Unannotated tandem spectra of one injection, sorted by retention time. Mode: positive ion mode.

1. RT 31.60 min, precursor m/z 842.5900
184.047 9.5%
655.743 7.9%
656.702 10.3%
657.684 100.0%
702.647 19.1%
742.646 19.8%
783.602 16.6%
792.745 7.9%
824.049 12.2%
824.725 74.5%

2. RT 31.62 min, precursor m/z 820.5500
184.023 91.8%
635.706 46.7%
679.565 34.0%
761.559 68.5%
777.630 27.1%
784.711 12.2%
788.763 10.9%
801.707 28.7%
802.655 100.0%
803.473 13.7%

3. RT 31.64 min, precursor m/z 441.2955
269.209 53.9%
283.260 70.6%
301.210 43.0%
315.246 81.0%
381.366 42.1%
384.223 55.1%
385.309 100.0%
396.423 65.9%
423.467 83.8%
424.335 56.7%

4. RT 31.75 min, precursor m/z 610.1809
149.044 47.1%
221.083 50.2%
239.094 26.3%
281.050 34.9%
285.008 100.0%
299.060 44.2%
344.975 14.2%
355.068 94.3%
400.983 26.5%
418.993 15.3%

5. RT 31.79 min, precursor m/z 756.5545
184.040 100.0%
375.258 2.4%
393.283 3.2%
496.469 2.3%
498.266 2.6%
516.424 3.1%
573.677 7.2%
615.628 6.6%
697.603 40.5%
738.574 11.0%

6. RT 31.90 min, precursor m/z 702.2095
281.142 22.9%
297.049 21.9%
355.139 22.0%
371.101 67.6%
429.197 76.8%
445.209 92.7%
667.080 100.0%
683.814 24.9%
684.668 37.5%
685.525 27.7%

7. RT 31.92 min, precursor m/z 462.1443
332.228 2.2%
341.277 2.6%
399.244 4.7%
417.352 10.2%
443.490 5.9%
444.387 13.1%
445.155 100.0%
446.023 3.1%
453.499 2.2%

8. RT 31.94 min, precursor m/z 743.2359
184.110 47.4%
194.934 32.6%
548.639 33.0%
644.596 36.9%
645.667 68.3%
683.607 78.7%
684.660 60.1%
709.317 35.7%
724.665 72.4%
725.605 100.0%

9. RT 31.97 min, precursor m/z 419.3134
85.095 17.9%
113.043 8.8%
127.030 58.9%
141.051 11.8%
148.965 5.6%
261.033 14.9%
275.042 100.0%
279.093 5.4%
289.022 17.4%
293.095 20.7%

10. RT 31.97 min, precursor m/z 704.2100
184.039 45.7%
371.203 27.7%
373.134 28.1%
430.143 38.7%
431.033 100.0%
445.169 43.7%
446.178 36.5%
447.178 86.1%
669.116 90.8%
686.863 51.4%

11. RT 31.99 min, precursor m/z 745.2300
184.056 61.1%
490.115 11.4%
562.494 13.9%
647.652 13.4%
657.588 13.3%
682.601 13.5%
684.702 13.5%
685.487 25.3%
686.529 10.6%
727.343 100.0%

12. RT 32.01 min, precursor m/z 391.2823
113.084 31.2%
148.930 100.0%
167.008 22.0%
233.123 2.2%
261.006 22.2%
279.097 98.1%
373.387 6.4%

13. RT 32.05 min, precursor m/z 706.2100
184.057 100.0%
374.127 4.8%
431.236 4.1%
433.254 5.6%
449.153 7.8%
661.676 4.6%
670.227 5.4%
671.287 17.1%
687.782 8.5%
688.556 14.3%

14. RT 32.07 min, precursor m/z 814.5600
183.986 11.3%
496.315 4.8%
594.514 8.0%
627.708 2.1%
628.653 5.3%
629.620 100.0%
634.441 14.6%
673.631 3.0%
778.611 3.8%
796.603 36.4%

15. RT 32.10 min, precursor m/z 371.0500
129.047 8.9%
147.043 6.1%
194.971 14.0%
241.134 8.6%
259.134 24.9%
295.048 6.3%
311.029 7.0%
329.010 64.4%
353.189 12.7%
355.043 100.0%

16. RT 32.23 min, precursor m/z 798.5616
183.996 13.9%
613.606 5.3%
639.590 3.5%
657.614 13.6%
658.599 3.2%
738.585 3.3%
739.570 9.5%
762.613 3.1%
780.625 100.0%
781.952 2.6%

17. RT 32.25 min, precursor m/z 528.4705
425.339 20.7%
447.271 30.9%
465.321 78.5%
468.345 23.7%
470.464 37.7%
483.398 100.0%
510.379 91.8%
511.384 81.8%
512.091 22.4%
519.607 32.5%

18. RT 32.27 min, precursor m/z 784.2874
183.993 100.0%
185.081 14.6%
421.370 12.3%
599.574 55.1%
642.793 14.1%
643.552 42.9%
724.701 22.4%
725.534 14.9%
765.721 23.2%
766.642 54.7%

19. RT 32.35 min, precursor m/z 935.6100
797.729 13.9%
816.790 23.5%
848.634 15.5%
850.675 100.0%
872.625 17.8%
873.579 59.1%
877.578 23.9%
899.634 27.3%
903.556 18.0%
917.711 57.5%

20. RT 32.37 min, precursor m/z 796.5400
183.994 89.3%
496.442 2.9%
611.619 2.6%
613.673 9.3%
655.675 12.6%
736.784 6.8%
737.539 100.0%
778.556 27.4%
779.567 3.9%

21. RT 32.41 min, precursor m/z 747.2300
184.039 100.0%
185.053 5.8%
388.307 12.4%
389.387 7.7%
605.697 4.4%
606.613 8.7%
648.830 4.7%
649.741 7.2%
728.759 9.1%
729.677 15.7%

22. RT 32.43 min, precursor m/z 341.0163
281.244 8.6%
284.275 5.3%
296.256 4.6%
305.282 31.2%
306.161 4.6%
322.291 9.7%
323.274 100.0%
324.381 16.5%
325.047 13.9%
326.009 5.3%

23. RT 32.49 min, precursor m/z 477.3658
213.035 10.8%
329.292 9.6%
370.159 11.6%
419.422 13.4%
421.283 9.4%
431.526 14.6%
432.308 20.9%
445.318 8.5%
459.451 100.0%
460.181 91.3%

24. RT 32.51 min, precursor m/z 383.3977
103.052 39.4%
135.119 24.2%
161.193 24.1%
175.121 28.4%
189.167 24.2%
215.198 26.8%
243.187 32.5%
301.272 36.9%
323.299 26.8%
365.335 100.0%

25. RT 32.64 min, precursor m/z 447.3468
85.092 14.8%
99.095 17.6%
141.050 74.3%
149.012 6.2%
195.092 4.8%
289.081 100.0%
307.219 41.6%
343.040 4.6%
429.377 17.1%
431.050 96.7%

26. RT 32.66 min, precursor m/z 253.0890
151.124 5.7%
169.039 7.4%
179.142 8.9%
193.156 12.1%
195.000 61.9%
197.217 12.0%
207.227 11.8%
211.006 81.5%
217.231 23.8%
235.248 100.0%

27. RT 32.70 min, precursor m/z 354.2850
103.044 100.0%
175.061 71.0%
266.990 4.3%
309.205 4.1%
319.353 2.7%
336.273 13.4%
337.238 41.9%

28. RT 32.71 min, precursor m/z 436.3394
98.984 12.3%
100.112 61.3%
149.022 12.3%
167.000 3.6%
212.107 6.9%
218.807 2.6%
222.950 2.4%
227.877 2.5%
307.222 2.5%
324.230 100.0%

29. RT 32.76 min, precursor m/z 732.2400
184.025 100.0%
371.108 7.1%
373.116 8.8%
429.145 7.3%
430.197 7.4%
431.088 21.7%
445.224 7.2%
446.151 7.0%
447.123 19.1%
669.198 14.0%

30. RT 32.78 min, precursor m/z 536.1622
149.044 55.5%
167.054 13.7%
221.083 11.5%
223.062 10.9%
281.050 74.9%
299.060 100.0%
341.016 9.4%
344.974 25.3%
359.027 15.5%
415.034 46.1%

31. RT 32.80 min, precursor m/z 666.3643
184.072 5.9%
223.050 3.0%
271.204 6.9%
279.113 7.5%
335.175 10.1%
433.152 5.8%
453.120 7.8%
509.182 39.9%
565.245 11.1%
621.307 100.0%

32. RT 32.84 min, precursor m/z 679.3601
184.072 19.9%
494.544 11.1%
603.168 15.1%
619.534 17.1%
620.528 10.6%
621.620 20.1%
643.561 13.6%
660.620 32.7%
661.602 100.0%
662.602 33.6%

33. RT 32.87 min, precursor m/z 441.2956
269.161 47.2%
283.282 60.8%
287.331 23.1%
301.272 30.8%
315.242 45.6%
378.189 34.5%
381.299 51.4%
385.245 76.8%
396.341 58.3%
423.319 100.0%

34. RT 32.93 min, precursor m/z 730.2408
184.029 46.0%
223.084 21.3%
355.136 45.8%
371.175 64.8%
429.160 91.7%
445.151 95.8%
589.598 100.0%
667.271 55.7%
712.599 26.7%
713.695 19.8%

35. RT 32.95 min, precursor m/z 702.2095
364.247 21.9%
445.214 28.1%
517.495 17.8%
524.298 26.1%
561.491 18.0%
603.623 17.9%
667.366 20.6%
683.857 21.3%
684.609 100.0%
685.592 53.4%

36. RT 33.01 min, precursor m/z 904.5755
599.566 33.2%
816.585 90.2%
817.654 60.0%
844.767 15.7%
845.804 28.6%
846.771 26.1%
854.716 17.8%
873.631 30.4%
886.664 100.0%
887.739 29.0%

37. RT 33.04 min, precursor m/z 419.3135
85.113 16.6%
113.050 10.2%
127.039 59.4%
141.074 14.5%
148.936 12.1%
261.082 26.2%
275.153 100.0%
289.071 24.9%
293.135 20.2%
307.196 4.8%

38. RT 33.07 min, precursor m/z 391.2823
113.076 30.1%
148.964 100.0%
166.962 19.6%
247.128 2.3%
260.292 3.1%
261.163 14.8%
279.103 90.6%
279.713 4.1%
346.238 2.2%
373.262 7.8%

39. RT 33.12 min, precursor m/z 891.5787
590.413 40.8%
622.392 55.4%
628.420 49.3%
646.121 84.9%
706.570 83.8%
803.682 89.1%
828.674 98.3%
831.595 43.9%
832.694 60.0%
873.664 100.0%

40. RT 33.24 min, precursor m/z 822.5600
183.988 26.3%
637.554 5.2%
639.592 4.3%
681.607 6.0%
762.662 3.2%
763.567 34.4%
764.645 2.4%
779.646 2.5%
804.637 100.0%
805.601 3.0%

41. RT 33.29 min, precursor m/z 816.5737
184.008 28.6%
629.718 5.7%
630.736 7.7%
631.636 100.0%
642.512 4.9%
644.617 6.9%
675.606 5.9%
716.600 5.4%
766.633 7.5%
798.656 58.7%

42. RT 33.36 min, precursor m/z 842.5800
183.973 12.4%
656.937 9.3%
657.671 73.3%
662.629 12.1%
702.609 8.7%
742.657 12.5%
783.614 5.6%
786.438 7.1%
823.764 14.9%
824.688 100.0%

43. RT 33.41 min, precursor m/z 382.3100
103.022 100.0%
175.038 54.8%
283.227 4.0%
319.334 4.5%
322.212 5.0%
337.246 28.1%
346.429 11.1%
347.245 8.2%
364.224 48.8%
365.419 13.9%

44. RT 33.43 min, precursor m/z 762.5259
184.004 17.3%
313.246 4.2%
375.221 2.8%
577.563 100.0%
621.584 49.8%
638.558 4.6%
719.454 2.3%
744.586 11.2%

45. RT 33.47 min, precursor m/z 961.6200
550.403 27.3%
757.248 24.9%
758.685 30.3%
768.774 38.2%
786.651 41.0%
821.718 100.0%
831.648 39.2%
876.750 37.5%
925.810 32.2%
943.626 47.1%

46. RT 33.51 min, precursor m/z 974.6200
543.345 27.4%
649.782 37.4%
657.333 35.3%
798.528 28.2%
853.807 30.8%
887.593 41.2%
889.568 26.1%
912.702 25.3%
916.794 60.0%
956.813 100.0%

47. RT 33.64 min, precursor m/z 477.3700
370.161 8.6%
403.360 7.2%
417.354 9.4%
419.307 7.8%
431.369 12.1%
432.372 100.0%
433.263 6.0%
435.412 6.7%
459.473 62.3%
460.253 51.8%

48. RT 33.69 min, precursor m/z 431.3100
98.984 100.0%
149.022 14.4%
149.044 7.6%
151.040 2.3%
208.952 12.8%
210.949 5.4%
311.293 5.1%
312.296 2.2%
343.013 9.7%
361.024 14.4%

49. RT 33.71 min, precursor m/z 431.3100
125.084 77.2%
141.148 34.8%
237.090 23.9%
273.159 35.6%
289.121 52.2%
307.218 59.2%
318.939 44.3%
320.937 100.0%
343.148 53.9%
413.488 19.8%

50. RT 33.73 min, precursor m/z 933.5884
628.807 26.5%
676.252 30.9%
771.648 37.2%
814.517 25.9%
848.541 74.8%
871.491 25.7%
873.855 62.4%
875.772 29.3%
902.032 27.1%
915.762 100.0%

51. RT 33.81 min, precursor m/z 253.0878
123.154 7.2%
179.141 7.4%
193.074 27.4%
195.061 77.0%
197.134 13.6%
207.166 9.5%
210.930 83.9%
217.183 18.4%
235.127 100.0%
236.099 10.3%

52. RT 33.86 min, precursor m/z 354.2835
103.026 100.0%
175.065 68.8%
266.909 2.4%
309.301 2.1%
336.241 8.2%
337.226 34.2%

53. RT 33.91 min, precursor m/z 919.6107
524.458 31.0%
593.506 29.9%
659.612 30.3%
721.629 29.5%
757.576 42.0%
771.629 38.7%
832.622 91.8%
856.692 31.2%
869.755 34.3%
901.780 100.0%

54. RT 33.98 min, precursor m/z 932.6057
558.487 21.0%
747.825 47.2%
845.582 25.9%
847.859 31.7%
850.673 21.9%
872.614 64.6%
873.620 29.2%
900.843 31.1%
914.391 100.0%
915.052 41.1%

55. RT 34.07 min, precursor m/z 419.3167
113.086 4.8%
127.058 42.5%
141.122 5.9%
148.954 22.3%
261.084 13.9%
275.077 100.0%
289.126 14.4%
293.155 18.4%
401.480 3.4%

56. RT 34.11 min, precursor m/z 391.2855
113.098 26.9%
149.004 100.0%
166.978 24.6%
233.224 2.4%
261.119 17.1%
279.147 84.2%
373.410 9.7%

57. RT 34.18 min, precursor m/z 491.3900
270.244 12.6%
308.308 8.7%
403.250 8.7%
417.321 7.6%
429.688 6.9%
431.437 19.0%
433.474 20.6%
446.408 22.7%
473.390 100.0%
474.345 16.1%

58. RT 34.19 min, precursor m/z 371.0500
116.968 14.8%
159.014 2.5%
195.035 100.0%
268.949 7.9%
285.008 10.9%
310.996 10.1%
329.006 11.1%
353.042 4.2%
355.068 12.8%
371.053 5.3%

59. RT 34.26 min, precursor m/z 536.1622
149.044 59.0%
167.055 12.2%
221.083 11.8%
223.062 9.7%
281.050 80.9%
299.060 100.0%
341.016 11.9%
344.974 26.9%
359.027 14.9%
415.035 41.9%

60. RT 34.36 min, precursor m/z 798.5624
184.040 23.8%
613.665 4.1%
639.618 2.5%
657.611 14.4%
739.600 2.0%
762.599 3.2%
780.678 100.0%
781.660 2.5%

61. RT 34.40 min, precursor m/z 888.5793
456.287 15.5%
703.568 85.4%
800.515 100.0%
801.597 48.2%
828.515 18.2%
829.639 37.4%
830.578 25.4%
852.620 23.9%
857.606 46.4%
870.773 61.8%

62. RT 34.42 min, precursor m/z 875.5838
524.373 24.8%
690.709 100.0%
770.537 25.6%
787.674 21.5%
788.594 18.0%
790.559 27.7%
815.636 22.7%
830.583 18.2%
843.691 21.7%
857.653 95.9%

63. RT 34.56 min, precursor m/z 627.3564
194.939 20.4%
269.231 6.7%
341.262 100.0%
342.245 5.5%
343.297 5.4%
564.566 4.7%
569.415 5.6%
582.487 5.2%
609.602 12.6%
610.459 4.7%

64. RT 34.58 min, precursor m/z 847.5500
184.173 6.4%
564.537 5.4%
565.485 8.7%
606.621 5.4%
662.701 29.7%
770.543 7.7%
787.499 7.0%
788.613 100.0%
804.723 6.1%
829.693 26.6%

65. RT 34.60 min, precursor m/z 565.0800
260.168 7.3%
346.144 32.5%
347.096 26.6%
371.029 100.0%
477.392 7.7%
505.322 7.0%
509.267 16.2%
529.606 8.1%
546.523 15.2%
547.423 35.2%

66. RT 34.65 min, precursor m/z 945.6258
362.146 50.5%
524.391 54.1%
552.414 32.4%
592.409 100.0%
714.527 36.0%
770.683 87.5%
860.774 28.0%
885.801 32.1%
900.763 58.1%
927.698 53.4%

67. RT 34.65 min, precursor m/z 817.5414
124.999 2.5%
184.072 100.0%
185.076 10.6%
195.001 5.9%
313.272 6.4%
415.218 5.6%
425.265 2.6%
433.230 17.1%
487.219 5.8%
505.230 20.6%

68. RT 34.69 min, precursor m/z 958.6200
623.656 64.1%
641.742 39.8%
686.594 36.7%
713.482 43.1%
800.540 44.3%
818.672 100.0%
857.809 61.5%
871.616 68.8%
922.571 59.8%
940.817 93.4%

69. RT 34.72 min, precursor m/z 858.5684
110.021 4.3%
120.966 16.6%
184.072 100.0%
207.997 88.4%
341.304 3.9%
651.533 12.0%
660.509 4.0%
673.511 31.2%
742.600 3.9%
771.485 47.8%

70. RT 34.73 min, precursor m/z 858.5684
207.996 7.8%
651.543 10.2%
655.692 5.0%
671.744 4.6%
673.548 100.0%
760.747 5.2%
771.510 58.4%
799.723 6.2%
822.579 8.0%
840.580 30.0%

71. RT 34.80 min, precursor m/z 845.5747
179.107 4.3%
184.072 81.1%
185.077 6.7%
217.157 12.3%
219.173 100.0%
222.012 6.4%
260.164 5.3%
346.174 9.9%
507.230 4.5%
662.481 23.8%

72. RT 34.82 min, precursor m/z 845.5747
217.139 11.3%
219.118 40.2%
346.242 19.4%
564.366 100.0%
576.318 11.3%
632.305 63.8%
660.728 18.5%
782.620 7.9%
786.605 17.4%
827.703 16.6%

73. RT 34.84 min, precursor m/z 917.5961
552.370 40.7%
592.351 42.8%
770.693 63.2%
830.797 25.9%
855.625 30.7%
857.464 59.3%
858.665 27.5%
882.547 38.3%
899.577 100.0%
900.599 21.9%

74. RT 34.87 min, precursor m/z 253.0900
100.112 6.7%
108.926 40.1%
116.967 13.1%
126.937 10.2%
132.962 12.6%
168.983 100.0%
195.035 40.2%
211.029 13.5%
211.152 5.7%
235.167 6.3%

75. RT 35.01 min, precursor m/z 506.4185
155.031 9.8%
283.191 6.0%
419.311 9.1%
433.341 5.3%
443.355 13.8%
446.329 8.4%
447.753 5.8%
461.347 100.0%
488.392 40.7%
489.369 12.9%

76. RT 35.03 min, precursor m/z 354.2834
103.046 100.0%
175.040 70.3%
309.154 3.1%
336.362 10.3%
337.198 33.1%

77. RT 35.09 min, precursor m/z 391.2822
113.097 28.9%
148.979 100.0%
166.977 19.3%
251.144 2.2%
260.975 23.1%
279.097 96.3%
373.419 8.3%

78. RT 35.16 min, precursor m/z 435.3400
85.103 48.0%
127.096 70.5%
128.081 49.4%
141.085 83.4%
142.076 78.4%
276.138 69.7%
277.182 67.0%
290.178 100.0%
291.156 91.8%
417.299 72.0%

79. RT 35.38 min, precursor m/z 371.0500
128.978 9.2%
146.983 10.9%
194.963 21.4%
241.135 8.3%
259.098 31.6%
294.959 10.6%
310.862 11.4%
328.941 100.0%
352.939 27.6%
355.081 24.9%

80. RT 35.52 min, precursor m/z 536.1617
149.044 58.1%
167.055 12.1%
221.083 11.4%
223.063 9.4%
281.050 74.9%
299.060 100.0%
341.016 8.6%
344.975 23.7%
359.027 15.2%
415.035 42.7%

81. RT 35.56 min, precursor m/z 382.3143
103.075 100.0%
131.109 5.2%
295.983 5.3%
361.835 6.5%
363.665 5.4%
382.315 18.9%

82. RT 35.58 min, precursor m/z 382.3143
103.051 100.0%
175.181 62.5%
319.109 4.1%
322.180 6.1%
336.323 3.6%
337.291 28.2%
346.414 4.0%
364.337 29.6%
365.393 11.7%
382.318 3.7%

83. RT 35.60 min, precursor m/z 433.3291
99.110 17.1%
127.084 67.3%
141.103 73.3%
148.965 12.2%
275.082 97.0%
275.712 3.4%
289.133 100.0%
293.146 23.8%
307.171 24.0%
320.918 2.8%

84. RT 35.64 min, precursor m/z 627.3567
194.976 26.0%
269.229 6.0%
341.298 100.0%
342.306 8.3%
551.476 5.7%
567.501 7.9%
569.526 4.6%
608.709 6.3%
609.543 13.3%
610.587 7.6%

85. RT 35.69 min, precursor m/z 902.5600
456.427 20.9%
562.370 20.4%
714.586 19.3%
717.708 25.7%
756.640 23.9%
815.657 92.5%
817.594 50.4%
820.755 25.6%
842.500 24.5%
884.657 100.0%

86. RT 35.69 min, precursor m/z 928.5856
268.978 2.1%
286.989 100.0%
287.992 13.2%
305.001 3.6%
510.207 2.1%

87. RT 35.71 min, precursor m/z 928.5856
286.949 50.9%
288.034 10.5%
313.341 2.8%
600.255 2.6%
623.563 100.0%
664.664 9.6%
671.217 2.5%
883.639 5.1%
892.698 2.3%
910.656 6.9%

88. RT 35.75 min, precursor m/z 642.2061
149.044 7.6%
223.060 10.3%
237.078 53.8%
281.049 15.4%
285.008 34.6%
290.312 6.3%
299.059 20.4%
341.020 9.9%
355.068 100.0%
359.028 19.1%

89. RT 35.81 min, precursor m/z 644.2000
355.108 11.2%
356.144 8.9%
357.134 23.4%
371.086 19.3%
372.151 10.7%
373.146 35.3%
447.195 26.3%
579.065 9.8%
595.119 100.0%
609.268 17.8%

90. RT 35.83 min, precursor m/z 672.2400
355.066 35.4%
356.092 26.0%
357.066 68.0%
371.118 33.3%
372.101 29.1%
373.104 49.6%
447.128 30.9%
595.179 100.0%
609.257 19.6%
654.488 21.6%

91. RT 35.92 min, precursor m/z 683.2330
489.280 34.0%
498.463 31.7%
585.527 24.4%
624.566 49.7%
625.702 88.0%
637.552 30.0%
638.500 100.0%
639.859 35.6%
664.506 24.3%
665.535 66.8%

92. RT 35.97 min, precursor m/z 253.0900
137.182 7.2%
193.014 14.9%
194.999 56.5%
197.196 12.2%
207.244 8.8%
211.098 57.0%
217.189 12.9%
225.218 9.2%
235.141 100.0%
236.008 7.4%

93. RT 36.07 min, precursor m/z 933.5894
673.538 52.1%
739.679 40.1%
779.371 38.0%
846.514 54.4%
848.344 49.3%
857.978 37.7%
873.677 33.6%
897.264 36.0%
915.111 83.8%
915.742 100.0%

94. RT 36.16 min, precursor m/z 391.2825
113.062 33.2%
148.966 99.1%
166.957 24.9%
260.969 24.6%
279.129 100.0%
346.234 2.1%
373.324 10.2%

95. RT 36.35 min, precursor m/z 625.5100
159.065 16.5%
239.176 27.8%
313.270 86.8%
314.281 100.0%
367.404 16.7%
368.286 29.1%
369.362 16.0%
387.203 26.1%
607.555 28.6%
625.513 39.2%

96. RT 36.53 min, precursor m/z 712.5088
361.249 100.0%
376.350 24.2%
394.312 37.4%
449.309 32.6%
474.041 29.9%
571.517 27.4%
576.557 57.7%
649.617 22.4%
667.517 29.4%
694.525 36.3%

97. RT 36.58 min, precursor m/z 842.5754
184.044 10.0%
549.602 9.4%
623.674 11.7%
624.611 33.0%
625.616 69.8%
657.677 58.3%
662.533 44.8%
702.567 100.0%
806.711 9.1%
824.672 55.1%

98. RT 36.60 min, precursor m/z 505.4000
375.215 13.0%
442.396 15.5%
443.390 13.5%
445.274 28.4%
446.767 13.4%
459.358 10.0%
460.344 51.3%
462.549 10.8%
487.452 100.0%
488.365 35.3%

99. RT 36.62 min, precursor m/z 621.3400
225.065 15.0%
229.081 8.4%
239.095 17.5%
281.209 5.8%
337.198 14.7%
415.228 100.0%
416.253 7.9%
509.336 11.4%
565.338 43.7%
603.564 6.2%

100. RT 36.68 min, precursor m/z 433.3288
99.082 10.5%
127.071 46.0%
141.067 58.2%
148.996 20.2%
275.104 99.0%
275.711 5.3%
289.064 100.0%
289.777 3.7%
293.161 14.9%
307.196 10.9%

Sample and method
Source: Mus musculus
Instrument: LTQ Orbitrap Velos
Method: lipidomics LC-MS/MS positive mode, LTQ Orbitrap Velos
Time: 1 days
Material: lung
Study: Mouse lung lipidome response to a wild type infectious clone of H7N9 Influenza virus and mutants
